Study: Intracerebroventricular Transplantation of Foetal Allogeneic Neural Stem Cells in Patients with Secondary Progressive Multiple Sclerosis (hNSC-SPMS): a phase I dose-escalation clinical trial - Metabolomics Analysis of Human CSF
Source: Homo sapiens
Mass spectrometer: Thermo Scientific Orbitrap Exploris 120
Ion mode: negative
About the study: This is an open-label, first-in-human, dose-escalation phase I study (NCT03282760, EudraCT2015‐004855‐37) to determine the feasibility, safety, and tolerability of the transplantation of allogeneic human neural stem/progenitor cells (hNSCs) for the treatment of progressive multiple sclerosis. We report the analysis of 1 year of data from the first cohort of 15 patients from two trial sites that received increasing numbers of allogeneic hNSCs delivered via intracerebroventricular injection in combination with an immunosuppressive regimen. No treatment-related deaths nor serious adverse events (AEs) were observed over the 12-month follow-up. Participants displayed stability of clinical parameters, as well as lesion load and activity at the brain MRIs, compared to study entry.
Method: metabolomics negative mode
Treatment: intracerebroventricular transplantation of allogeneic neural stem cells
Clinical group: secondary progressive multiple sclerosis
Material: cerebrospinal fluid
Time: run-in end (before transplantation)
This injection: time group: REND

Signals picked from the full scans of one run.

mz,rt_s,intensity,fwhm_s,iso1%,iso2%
802.5603,226,1.1e6,3,40,-
804.5764,226,1.1e6,2,41,16
842.5916,226,8.5e5,2,53,-
792.5760,226,3.8e5,2,65,-
820.5638,226,3.7e5,2,40,-
685.1153,226,3.6e5,2,54,41
902.5219,226,3.6e5,4,69,-
792.5317,226,3.3e5,2,47,-
828.5757,226,3.2e5,3,63,-
669.1748,226,2.8e5,2,-,-
75.0088,226,2.5e5,3,-,-
129.0557,226,2.3e5,4,-,-
449.2944,226,2.3e5,3,31,-
868.6072,226,2.2e5,3,71,-
403.3247,226,2.2e5,2,-,-
701.5939,226,1.9e5,2,-,-
870.6222,226,1.9e5,2,62,-
683.1722,226,1.5e5,4,-,-
179.0560,226,1.5e5,7,-,-
687.5784,226,1.2e5,2,-,-
778.5592,226,1.1e5,4,-,-
516.3912,226,1.1e5,2,-,-
241.0744,226,1.1e5,2,-,-
639.1279,226,8.0e4,4,-,-
174.8871,226,7.9e4,2,-,-
519.3907,226,1.6e6,3,31,6
351.2028,226,9.8e5,4,13,8
445.0846,226,7.3e5,6,28,-
794.5483,226,2.8e5,2,50,39
595.1200,226,2.2e5,4,35,-
617.2312,226,1.9e5,2,-,-
377.2990,226,1.8e5,4,-,-
854.5911,226,1.5e5,2,-,-
159.0663,226,1.5e5,3,-,-
871.6908,226,1.5e5,2,59,-
869.6752,226,1.5e5,3,61,-
892.6076,226,9.7e4,1,74,-
671.1727,226,9.6e4,2,-,-
299.0501,226,8.0e4,1,-,-
279.2329,226,7.9e4,11,-,-
92.0254,226,7.3e4,2,-,-
912.5945,226,6.8e4,2,-,-
593.1224,226,7.2e5,6,-,-
655.1593,226,6.5e5,4,53,39
187.0976,226,2.3e5,3,-,-
223.7983,226,1.4e5,2,-,-
167.8367,226,1.4e5,1,-,-
241.2173,226,1.3e5,17,-,-
225.7957,226,1.1e5,1,-,-
653.1437,226,9.3e4,5,-,-
212.8347,226,8.0e4,6,-,-
521.1372,227,1.1e6,14,38,23
173.0819,227,1.8e5,3,-,-
843.6600,227,8.3e4,2,-,-
214.8328,227,7.5e4,6,-,-
100.9336,227,2.7e5,3,-,-
171.0275,227,1.1e5,2,-,-
202.9874,227,1.1e5,1,-,-
144.9235,227,1.0e5,2,-,-
157.0119,227,9.7e4,2,-,-
172.9942,227,7.8e4,1,-,-
201.0255,228,1.3e6,1,12,17
234.9758,228,4.8e5,2,-,-
159.9393,228,4.4e5,1,-,-
187.0099,228,3.9e5,1,-,-
217.0030,228,3.6e5,1,-,-
156.9909,228,3.2e5,2,-,-
235.9737,228,2.8e5,2,-,-
145.0506,228,2.4e5,4,-,-
134.0472,228,2.0e5,8,-,-
236.9713,228,1.8e5,2,-,-
143.0714,228,1.2e5,8,-,-
142.9752,228,9.8e4,2,-,-
102.9568,228,8.0e4,1,-,-
209.0043,228,6.9e4,1,-,-
195.9059,228,4.0e5,1,-,-
171.1027,228,3.7e5,2,-,-
149.0608,228,2.2e5,2,-,-
157.0870,228,2.1e5,4,-,-
272.8832,228,1.5e5,1,-,-
297.2436,228,8.9e4,9,-,-
242.1761,228,1.8e5,1,-,-
185.1183,228,1.6e5,2,-,-
162.9312,228,1.3e5,1,-,-
118.9242,228,9.9e5,1,-,-
103.0037,228,4.3e5,2,-,-
122.9695,228,3.4e5,1,-,-
201.8928,228,3.2e5,1,-,-
180.9406,228,2.7e5,1,-,-
176.9492,228,2.2e5,2,-,-
360.8388,228,1.8e5,1,-,-
418.8103,228,1.6e5,1,-,-
161.9136,228,1.6e5,1,-,-
119.9244,228,1.4e5,1,-,-
213.1496,228,1.4e5,1,-,-
122.0724,228,1.1e5,3,-,-
100.9676,228,1.1e5,1,-,-
223.0823,228,1.0e5,18,-,-
518.9529,228,8.3e4,1,-,-
199.1340,228,8.0e4,3,-,-
